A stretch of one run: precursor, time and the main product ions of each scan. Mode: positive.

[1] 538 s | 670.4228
strong (>30%): 670.421
medium (5-30%): 287.148
weak (<5%): 91.095 171.062 173.070 186.094 188.065 202.084 232.095 271.078 304.155 315.181 331.178 667.443

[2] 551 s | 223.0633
strong (>30%): 142.952 169.032 196.976 207.026 223.067
medium (5-30%): 177.016

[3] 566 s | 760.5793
strong (>30%): 757.468 758.476 760.577
weak (<5%): 331.171 743.546 744.559

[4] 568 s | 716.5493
strong (>30%): 713.441 714.447 716.552
medium (5-30%): 89.059 699.529
weak (<5%): 85.099 155.066 171.059 290.130 347.166 463.241 700.530

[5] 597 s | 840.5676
strong (>30%): 840.575
medium (5-30%): 89.058 133.088 147.076 165.095 177.114 201.092 207.138 233.188 259.201 277.219 506.903 757.476 824.549

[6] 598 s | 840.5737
strong (>30%): 840.568
medium (5-30%): 89.058 114.144 133.078 135.090 150.072 165.085 181.129 233.191 441.289 611.429 743.977 823.518 824.538

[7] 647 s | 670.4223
strong (>30%): 670.422
medium (5-30%): 667.477
weak (<5%): 127.033 171.058 171.081 232.087 243.123 244.167 277.053 303.147 331.172 557.295 587.201 598.332

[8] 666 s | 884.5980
strong (>30%): 884.601
medium (5-30%): 87.045 89.057 133.084 161.127 175.105 177.116 205.148 233.192 259.214 277.219 321.239 501.378 867.585

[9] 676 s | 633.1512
strong (>30%): 223.064 633.150
medium (5-30%): 225.059 226.060 227.040 254.139 268.992 285.010 287.004 290.014 299.090 357.062 371.085 373.097

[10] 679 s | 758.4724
strong (>30%): 758.475
medium (5-30%): 199.089 244.121 463.247 523.271 685.378 755.527
weak (<5%): 155.067 177.115 234.198 243.137 315.169 508.289 754.535

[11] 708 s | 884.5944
strong (>30%): 884.593
medium (5-30%): 89.057 133.085 149.093 165.085 175.096 207.103 221.143 227.987 233.196 259.204 277.210 278.226 713.435

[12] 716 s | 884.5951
strong (>30%): 884.591
medium (5-30%): 83.081 121.063 133.085 147.085 149.100 221.148 233.189 265.163 277.214 713.440 757.480 817.477 882.640

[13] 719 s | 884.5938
strong (>30%): 884.602
medium (5-30%): 87.038 89.056 132.073 133.085 147.076 177.113 233.190 259.216 277.215 713.433 714.446 753.851 867.565

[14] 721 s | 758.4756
strong (>30%): 758.477
medium (5-30%): 754.522
weak (<5%): 171.062 227.126 243.121 257.137 278.230 287.150 331.169 347.171 507.264 645.349 755.522 756.485

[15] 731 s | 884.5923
strong (>30%): 884.599
medium (5-30%): 89.057 133.082 147.081 177.118 233.190 277.215 278.219 639.362 713.454 757.470 761.501 817.469 867.576

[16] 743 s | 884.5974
strong (>30%): 89.057 277.217 713.444 884.593
medium (5-30%): 133.086 149.100 163.112 165.091 233.188 315.159 533.009 651.386 721.422 867.560

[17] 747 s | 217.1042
strong (>30%): 217.103
medium (5-30%): 80.944 80.957 82.940 89.054 153.097 194.117 209.113
weak (<5%): 173.979

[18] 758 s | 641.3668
strong (>30%): 641.372
medium (5-30%): 149.101 639.374
weak (<5%): 157.038 210.993 263.161 269.718 317.107 552.324 573.809 610.373 638.410 638.498 639.250

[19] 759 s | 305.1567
strong (>30%): 305.157
weak (<5%): 161.138

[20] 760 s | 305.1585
strong (>30%): 305.155
medium (5-30%): 138.908

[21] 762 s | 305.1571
strong (>30%): 305.157
medium (5-30%): 262.846 303.146
weak (<5%): 168.034

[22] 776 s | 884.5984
strong (>30%): 713.445 884.599
medium (5-30%): 89.059 133.088 165.090 233.188 247.209 277.212 714.446
weak (<5%): 147.083 235.141 345.187 716.460 881.589

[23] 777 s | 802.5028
strong (>30%): 802.502
medium (5-30%): 798.551
weak (<5%): 192.110 199.095 215.093 243.119 331.169 463.249 479.250 631.496 670.408 729.412 799.560 800.538

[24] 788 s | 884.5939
strong (>30%): 713.451 714.451 884.595
medium (5-30%): 89.059 121.065 133.086 177.109 233.193 277.218 303.134 499.223 713.339 757.472 867.552

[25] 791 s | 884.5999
strong (>30%): 713.448 714.456 884.594
medium (5-30%): 121.066 133.086 147.079 175.097 233.189 255.163 265.167 271.152 277.215 670.411 867.567

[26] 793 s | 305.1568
strong (>30%): 305.158
medium (5-30%): 181.916 218.098 303.142

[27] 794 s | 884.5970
strong (>30%): 713.447 884.597
medium (5-30%): 89.059 121.064 133.085 147.080 177.114 233.186 271.152 277.216 714.452 717.839 757.472 867.586

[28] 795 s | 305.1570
strong (>30%): 305.157
medium (5-30%): 91.050 303.139

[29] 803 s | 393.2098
strong (>30%): 393.214
medium (5-30%): 82.947 184.900 384.733 391.121 391.190 391.238
weak (<5%): 90.956 193.014 215.992 333.056

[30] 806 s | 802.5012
strong (>30%): 802.503
medium (5-30%): 798.555
weak (<5%): 90.064 171.063 188.067 271.154 287.149 301.166 375.182 435.201 551.306 567.305 669.416 713.448

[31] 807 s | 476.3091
strong (>30%): 89.065 131.087 133.086 166.084 277.218 409.303 411.228 467.297 476.310
medium (5-30%): 113.132 135.080 199.122 304.186 408.758

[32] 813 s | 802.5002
strong (>30%): 802.503
medium (5-30%): 798.550 799.542
weak (<5%): 89.057 287.144 301.160 359.192 419.220 551.298 669.415 729.410 730.422 781.508 800.521

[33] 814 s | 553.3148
strong (>30%): 551.327 553.318
medium (5-30%): 371.178 550.633 551.630
weak (<5%): 90.975 184.893 231.975 238.067 281.000 319.129 472.264 540.421 550.352

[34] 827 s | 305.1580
strong (>30%): 305.159
medium (5-30%): 90.976 303.156
weak (<5%): 91.052 113.055

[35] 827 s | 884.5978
strong (>30%): 233.191 713.447 884.599
medium (5-30%): 89.062 133.087 149.096 165.093 234.193 277.216 375.188 581.374 714.447 801.487 802.500

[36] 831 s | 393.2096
strong (>30%): 393.214
medium (5-30%): 111.115 191.032 325.008
weak (<5%): 129.986 226.949 391.187

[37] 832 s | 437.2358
strong (>30%): 437.234
medium (5-30%): 137.016 163.002 184.901 188.065 435.182 435.217 435.263
weak (<5%): 154.970 230.986 242.928 245.110 335.219 405.272

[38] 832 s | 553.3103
strong (>30%): 553.318
medium (5-30%): 317.205 550.637 551.313 551.638
weak (<5%): 273.096 278.082 319.129 377.243 471.325 477.298 535.347 550.340 551.368

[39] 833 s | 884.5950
strong (>30%): 713.446 884.597
medium (5-30%): 89.059 133.084 147.078 199.098 233.185 277.213 287.146 625.390 714.441 714.488 715.446 757.466

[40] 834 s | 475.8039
strong (>30%): 89.059 133.084 147.087 148.084 149.100 177.122 188.105 221.142 408.749 411.224 459.278 464.810 467.294 475.798

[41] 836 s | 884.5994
strong (>30%): 713.446 884.602
medium (5-30%): 89.061 147.083 165.088 221.142 233.189 277.215 463.260 501.506 714.453 715.456 867.552 868.566

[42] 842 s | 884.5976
strong (>30%): 713.442 884.600
medium (5-30%): 89.059 121.065 131.070 133.085 221.137 233.188 277.218 278.225 321.250 375.194 714.447 757.479

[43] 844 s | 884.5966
strong (>30%): 713.446 884.592
medium (5-30%): 89.060 131.068 133.087 147.077 150.061 177.112 199.097 233.190 277.217 670.248 714.450 868.582

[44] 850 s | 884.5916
strong (>30%): 233.189 713.443 884.599
medium (5-30%): 89.057 117.089 133.088 165.088 277.216 311.297 383.027 493.316 714.402 714.446 867.584

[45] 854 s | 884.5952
strong (>30%): 233.192 311.295 713.452 884.596
medium (5-30%): 89.059 133.083 193.114 259.201 271.152 277.215 312.295 714.441 757.471 867.578

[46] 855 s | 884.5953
strong (>30%): 713.447 884.600
medium (5-30%): 89.052 133.084 216.920 233.191 234.190 245.107 277.214 311.293 714.447 757.489 758.477 867.557

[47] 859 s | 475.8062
strong (>30%): 89.057 133.089 165.091 188.074 190.903 265.160 408.750 411.225 420.233 459.278 461.312 467.286 467.801 475.801

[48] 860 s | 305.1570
strong (>30%): 305.156
medium (5-30%): 90.974 168.990 303.140
weak (<5%): 252.086 281.084 302.764

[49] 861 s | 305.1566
strong (>30%): 305.157
medium (5-30%): 91.057 303.141
weak (<5%): 160.035

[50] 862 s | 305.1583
strong (>30%): 305.159
medium (5-30%): 91.057 113.065 303.134

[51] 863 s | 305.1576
strong (>30%): 305.156
medium (5-30%): 212.232 221.858 303.135

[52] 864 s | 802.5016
strong (>30%): 311.295 802.503
medium (5-30%): 312.298 798.548 798.650 799.635
weak (<5%): 148.086 233.194 287.149 331.166 669.424 781.524 799.562 800.654

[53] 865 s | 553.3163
strong (>30%): 553.318
medium (5-30%): 550.630 551.313 551.359
weak (<5%): 155.078 184.888 216.928 294.145 315.148 321.861 361.235 420.878 456.283 485.256

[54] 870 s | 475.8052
strong (>30%): 89.058 166.089 411.232 411.736 467.295 473.339 475.804
medium (5-30%): 124.083 133.094 233.184 456.287 459.279 464.816 465.325

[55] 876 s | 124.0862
strong (>30%): 124.087
medium (5-30%): 123.092 123.962

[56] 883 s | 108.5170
strong (>30%): 87.003
medium (5-30%): 78.003 95.010 96.007 96.025 97.012 99.015 107.016
weak (<5%): 87.121 88.951 98.945 99.958 105.012

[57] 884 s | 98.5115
strong (>30%): 87.004 96.009 97.010
medium (5-30%): 77.998 90.949

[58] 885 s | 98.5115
strong (>30%): 87.004 96.009
medium (5-30%): 78.002 88.003 88.023 88.956 90.945 95.010 97.009

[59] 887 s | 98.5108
strong (>30%): 87.004 96.008
medium (5-30%): 86.006 86.939 94.954 95.012

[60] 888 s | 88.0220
strong (>30%): 86.004

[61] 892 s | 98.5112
strong (>30%): 87.003 96.008
medium (5-30%): 75.935 78.002 82.996 88.004 88.026 90.951 95.010 95.976 97.005
weak (<5%): 90.109

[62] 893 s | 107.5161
strong (>30%): 86.007 93.018 95.009 97.952 99.015
medium (5-30%): 96.005

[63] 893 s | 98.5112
strong (>30%): 87.002 96.008
medium (5-30%): 86.009 88.004
weak (<5%): 78.003 82.997

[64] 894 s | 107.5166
strong (>30%): 86.007 86.999 95.009 97.952
medium (5-30%): 97.939

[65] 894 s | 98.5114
strong (>30%): 87.004 96.009
medium (5-30%): 77.001 86.005 90.946

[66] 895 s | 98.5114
strong (>30%): 87.003 96.009
medium (5-30%): 88.004 90.944
weak (<5%): 77.997 90.004

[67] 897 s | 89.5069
strong (>30%): 87.003
medium (5-30%): 86.006
weak (<5%): 78.000 82.995

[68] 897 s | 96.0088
strong (>30%): 87.004 96.009
medium (5-30%): 86.005
weak (<5%): 77.996 88.000

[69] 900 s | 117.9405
strong (>30%): 87.004 113.963
medium (5-30%): 74.932 84.960 86.006 88.007 90.949 94.009 96.008 97.011 99.949 115.964
weak (<5%): 100.937 113.057

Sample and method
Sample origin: Citrus sinensis
Mass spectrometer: maXis 4G
Extract: ethanol (100%)
Material: leaf
Study: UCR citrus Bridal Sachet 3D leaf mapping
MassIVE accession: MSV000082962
